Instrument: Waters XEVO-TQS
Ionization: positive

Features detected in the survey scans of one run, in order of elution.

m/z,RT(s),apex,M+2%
59.329,7,2.0e7,-
59.778,9,5.2e7,-
60.226,9,4.5e7,-
59.201,9,1.8e7,-
60.482,9,6.9e6,-
60.802,9,6.6e6,-
149.819,9,3.6e6,-
56.319,9,2.3e6,-
60.162,11,4.8e7,-
59.137,11,1.9e7,-
59.009,11,1.6e7,-
61.058,11,8.7e6,-
60.866,11,6.1e6,-
61.315,11,5.7e6,-
60.674,11,5.3e6,-
158.464,11,4.6e6,-
61.379,11,3.4e6,-
177.419,11,3.0e6,-
175.626,11,3.0e6,-
218.146,11,1.6e6,-
60.098,13,5.5e7,-
59.842,13,5.2e7,-
60.290,13,4.9e7,-
60.354,13,3.8e7,-
60.418,13,2.1e7,-
59.393,13,1.8e7,-
59.265,13,1.8e7,-
58.945,13,1.8e7,-
59.457,13,1.7e7,-
58.561,13,1.3e7,-
60.738,13,6.4e6,-
60.546,13,4.9e6,-
175.690,13,3.3e6,-
176.267,13,2.7e6,-
55.935,15,2.2e6,-
161.602,15,2.0e6,-
285.060,19,2.4e7,-
111.075,19,2.2e7,-
111.011,19,1.9e7,-
111.203,19,1.9e7,-
110.819,19,1.9e7,-
111.267,19,1.9e7,-
284.804,19,1.9e7,-
184.143,19,1.8e7,-
110.883,19,1.8e7,-
110.947,19,1.8e7,-
110.755,19,1.8e7,-
111.139,19,1.8e7,-
179.084,19,1.7e7,-
111.331,19,1.7e7,-
179.276,19,1.7e7,-
178.892,19,1.6e7,-
184.207,19,1.6e7,-
184.271,19,1.6e7,-
184.015,19,1.6e7,-
183.823,19,1.5e7,-
183.887,19,1.5e7,-
183.951,19,1.5e7,-
110.691,19,1.5e7,-
178.956,19,1.5e7,-
184.079,19,1.5e7,-
142.903,19,1.5e7,-
124.844,19,1.4e7,-
179.020,19,1.4e7,-
124.972,19,1.4e7,-
188.369,19,1.4e7,-
179.148,19,1.4e7,-
142.967,19,1.4e7,-
138.869,19,1.3e7,-
184.335,19,1.3e7,-
184.399,19,1.3e7,-
139.189,19,1.3e7,-
138.997,19,1.3e7,-
183.759,19,1.3e7,-
139.061,19,1.2e7,-
179.212,19,1.2e7,-
179.340,19,1.2e7,-
143.159,19,1.2e7,-
139.445,19,1.2e7,-
138.804,19,1.2e7,-
140.021,19,1.2e7,-
143.287,19,1.1e7,-
143.031,19,1.1e7,-
139.381,19,1.1e7,-
128.942,19,1.1e7,-
129.071,19,1.1e7,-
183.695,19,1.1e7,-
111.396,19,1.0e7,-
139.509,19,1.0e7,-
179.404,19,1.0e7,-
143.223,19,1.0e7,-
178.572,19,1.0e7,-
139.125,19,1.0e7,-
139.253,19,1.0e7,-
129.007,19,1.0e7,-
184.463,19,1.0e7,-
110.627,19,1.0e7,-
139.637,19,9.9e6,-
139.317,19,9.9e6,-
142.711,19,9.9e6,-
188.497,19,9.7e6,-
139.573,19,9.2e6,-
142.839,19,9.1e6,-
125.420,19,8.9e6,-
144.696,19,8.9e6,-
145.080,19,8.5e6,-
189.010,19,8.4e6,-
128.878,19,8.4e6,-
178.508,19,8.3e6,-
128.750,19,8.3e6,-
204.442,19,8.2e6,-
144.632,19,8.0e6,-
173.257,19,7.7e6,-
145.016,19,7.7e6,-
129.199,19,7.6e6,-
142.647,19,7.5e6,-
111.460,19,7.3e6,-
129.327,19,7.3e6,-
110.563,19,7.2e6,-
144.952,19,7.1e6,-
216.737,19,7.1e6,-
184.527,19,7.0e6,-
195.349,19,7.0e6,-
173.321,19,7.0e6,-
144.760,19,6.9e6,-
195.221,19,6.8e6,-
128.814,19,6.7e6,-
144.888,19,6.7e6,-
178.316,19,6.7e6,-
189.202,19,6.7e6,-
173.193,19,6.6e6,-
173.065,19,6.4e6,-
195.285,19,6.2e6,-
173.129,19,6.1e6,-
195.093,19,6.1e6,-
189.330,19,6.0e6,-
177.996,19,5.9e6,-
178.380,19,5.9e6,-
128.686,19,5.9e6,-
204.058,19,5.9e6,-
217.121,19,5.9e6,-
142.583,19,5.7e6,-
173.385,19,5.6e6,-
194.965,19,5.5e6,-
177.931,19,5.5e6,-
144.824,19,5.5e6,-
129.263,19,5.5e6,-
173.513,19,5.4e6,-
172.873,19,5.4e6,-
189.074,19,5.4e6,-
128.110,19,5.3e6,-
216.993,19,5.3e6,-
194.837,19,5.3e6,-
145.144,19,5.1e6,-
128.046,19,5.1e6,-
128.238,19,4.8e6,-
178.124,19,4.8e6,-
204.762,19,4.6e6,-
138.548,19,4.5e6,-
128.302,19,4.4e6,-
145.336,19,4.4e6,-
139.701,23,1.1e7,-
140.149,23,1.0e7,-
139.829,23,1.0e7,-
139.765,23,1.0e7,-
140.085,23,1.0e7,-
139.957,23,1.0e7,-
139.893,23,1.0e7,-
140.213,23,7.5e6,-
280.322,25,2.9e6,-
219.170,25,1.7e6,-
196.630,28,2.1e6,-
181.325,30,9.0e6,-
181.389,30,7.9e6,-
61.122,30,6.6e6,-
176.779,30,2.7e6,-
55.807,30,2.7e6,-
117.479,30,1.9e6,-
127.598,30,1.8e6,-
157.248,30,1.5e6,-
158.592,30,1.5e6,-
182.286,30,1.3e6,-
59.329,32,1.9e7,-
59.137,32,1.8e7,-
59.201,32,1.8e7,-
59.073,32,1.8e7,-
58.881,32,1.7e7,-
181.453,32,5.9e6,-
58.497,32,5.8e6,-
60.802,32,5.4e6,-
60.738,32,5.3e6,-
175.946,32,3.6e6,-
176.010,32,3.3e6,-
197.334,32,2.9e6,-
58.369,32,2.9e6,-
116.775,32,2.8e6,-
176.138,32,2.8e6,-
56.063,32,2.3e6,-
173.897,32,2.2e6,-
217.954,32,2.1e6,-
179.532,32,2.0e6,-
217.826,32,1.9e6,-
205.147,32,1.9e6,-
118.376,32,1.9e6,-
171.208,32,1.6e6,-
170.887,32,1.4e6,-
337.756,32,1.4e6,-
116.070,32,1.3e6,-
60.098,34,5.1e7,-
60.290,34,4.1e7,-
59.649,34,3.9e7,-
59.585,34,3.4e7,-
59.457,34,1.7e7,-
58.817,34,1.7e7,-
157.696,34,7.7e6,-
158.336,34,7.6e6,-
61.186,34,6.0e6,-
199.063,34,6.0e6,-
55.999,34,3.4e6,-
117.031,34,3.3e6,-
61.379,34,3.3e6,-
177.099,34,3.0e6,-
176.843,34,2.8e6,-
117.415,34,2.6e6,-
161.346,34,2.6e6,-
175.626,34,2.6e6,-
160.962,34,2.5e6,-
117.864,34,2.4e6,-
215.136,34,2.2e6,-
280.386,34,2.1e6,-
176.459,34,2.1e6,-
118.312,34,2.0e6,-
174.345,34,2.0e6,-
218.146,34,2.0e6,-
162.114,34,1.9e6,-
87.380,34,1.9e6,-
56.127,34,1.8e6,-
194.901,34,1.6e6,-
59.970,36,5.0e7,-
60.162,36,4.9e7,-
60.226,36,4.2e7,-
60.354,36,3.9e7,-
59.265,36,1.8e7,-
59.393,36,1.8e7,-
60.418,36,1.7e7,-
58.689,36,1.4e7,-
58.625,36,1.3e7,-
157.632,36,7.4e6,-
60.866,36,5.8e6,-
60.930,36,5.7e6,-
60.482,36,5.4e6,-
158.464,36,5.0e6,-
179.468,36,4.2e6,-
196.822,36,4.1e6,-
176.202,36,3.5e6,-
177.227,36,3.1e6,-
215.072,36,2.7e6,-
117.351,36,2.7e6,-
150.331,36,2.6e6,-
180.365,36,2.5e6,-
158.528,36,2.5e6,-
196.502,36,2.4e6,-
56.319,36,2.3e6,-
161.026,36,2.2e6,-
128.558,36,2.0e6,-
188.690,36,2.0e6,-
117.928,36,1.9e6,-
159.361,36,1.7e6,-
176.074,38,4.3e6,-
175.882,38,4.2e6,-
160.834,38,2.6e6,-
174.089,38,2.5e6,-
56.255,38,2.3e6,-
162.178,38,2.2e6,-
337.372,38,2.2e6,-
117.607,38,2.2e6,-
218.082,38,1.8e6,-
280.450,38,1.7e6,-
194.197,38,1.5e6,-
142.070,38,1.2e6,-
183.567,38,1.2e6,-
158.848,40,2.2e6,-
140.021,42,1.1e7,-
139.893,42,8.7e6,-
140.149,42,8.1e6,-
139.573,42,7.5e6,-
139.637,42,7.0e6,-
171.080,42,2.4e6,-
156.095,42,2.3e6,-
158.977,42,2.2e6,-
158.784,42,2.1e6,-
173.961,42,1.9e6,-
155.839,42,1.6e6,-
215.264,42,1.5e6,-
158.656,42,1.5e6,-
218.914,42,1.4e6,-
139.765,44,8.9e6,-
139.509,44,5.2e6,-
159.105,44,2.2e6,-
218.786,44,2.2e6,-
158.720,44,1.7e6,-
155.775,44,1.6e6,-
269.180,44,1.6e6,-
139.957,46,8.5e6,-
139.701,46,7.5e6,-
161.218,46,3.7e6,-
171.336,46,1.6e6,-
98.972,46,1.5e6,-
161.090,48,2.2e6,-
159.233,48,2.0e6,-
156.159,48,1.8e6,-
156.223,48,1.7e6,-
155.967,48,1.6e6,-
198.487,50,2.3e6,-
280.258,50,2.2e6,-
161.154,50,2.1e6,-
117.671,50,1.2e6,-
59.585,52,3.9e7,-
58.817,52,1.6e7,-
157.952,52,9.4e6,-
61.122,52,7.4e6,-
176.074,52,4.1e6,-
86.804,52,3.8e6,-
117.159,52,3.5e6,-
175.818,52,3.2e6,-
177.035,52,3.1e6,-
175.690,52,3.0e6,-
160.770,52,2.7e6,-
177.291,52,2.6e6,-
87.188,52,2.5e6,-
175.626,52,2.5e6,-
337.564,52,2.5e6,-
177.355,52,2.3e6,-
87.252,52,2.3e6,-
214.880,52,2.0e6,-
117.736,52,2.0e6,-
218.018,52,1.7e6,-
219.234,52,1.6e6,-
171.144,52,1.5e6,-
177.547,52,1.4e6,-
160.577,52,1.4e6,-
155.903,52,1.1e6,-
171.016,52,1.1e6,-
60.098,54,5.6e7,-
59.778,54,5.4e7,-
60.162,54,5.3e7,-
60.290,54,4.3e7,-
60.354,54,4.0e7,-
59.521,54,2.6e7,-
59.073,54,2.1e7,-
58.945,54,1.8e7,-
59.457,54,1.6e7,-
158.080,54,8.9e6,-
60.994,54,7.5e6,-
61.058,54,6.7e6,-
60.866,54,6.3e6,-
60.546,54,6.2e6,-
61.186,54,6.1e6,-
61.315,54,4.9e6,-
158.400,54,4.7e6,-
161.410,54,3.2e6,-
176.202,54,3.0e6,-
176.267,54,3.0e6,-
87.060,54,2.8e6,-
160.898,54,2.7e6,-
176.651,54,2.6e6,-
58.305,54,2.5e6,-
160.642,54,2.5e6,-
55.807,54,2.5e6,-
117.223,54,2.4e6,-
117.479,54,2.3e6,-
176.971,54,2.2e6,-
118.184,54,2.2e6,-
161.282,54,2.0e6,-
144.376,54,2.0e6,-
117.543,54,2.0e6,-
195.093,54,1.9e6,-
217.121,54,1.9e6,-
87.444,54,1.3e6,-
193.876,54,1.3e6,-
59.842,56,5.8e7,-
59.906,56,5.6e7,-
59.970,56,5.5e7,-
60.034,56,5.5e7,-
59.713,56,4.6e7,-
60.226,56,4.4e7,-
59.137,56,2.1e7,-
60.418,56,2.0e7,-
59.265,56,1.8e7,-
58.881,56,1.7e7,-
60.930,56,6.4e6,-
60.738,56,6.2e6,-
60.802,56,5.8e6,-
60.482,56,5.4e6,-
61.251,56,5.3e6,-
176.138,56,3.8e6,-
175.946,56,2.9e6,-
176.523,56,2.8e6,-
175.562,56,2.7e6,-
55.743,56,2.6e6,-
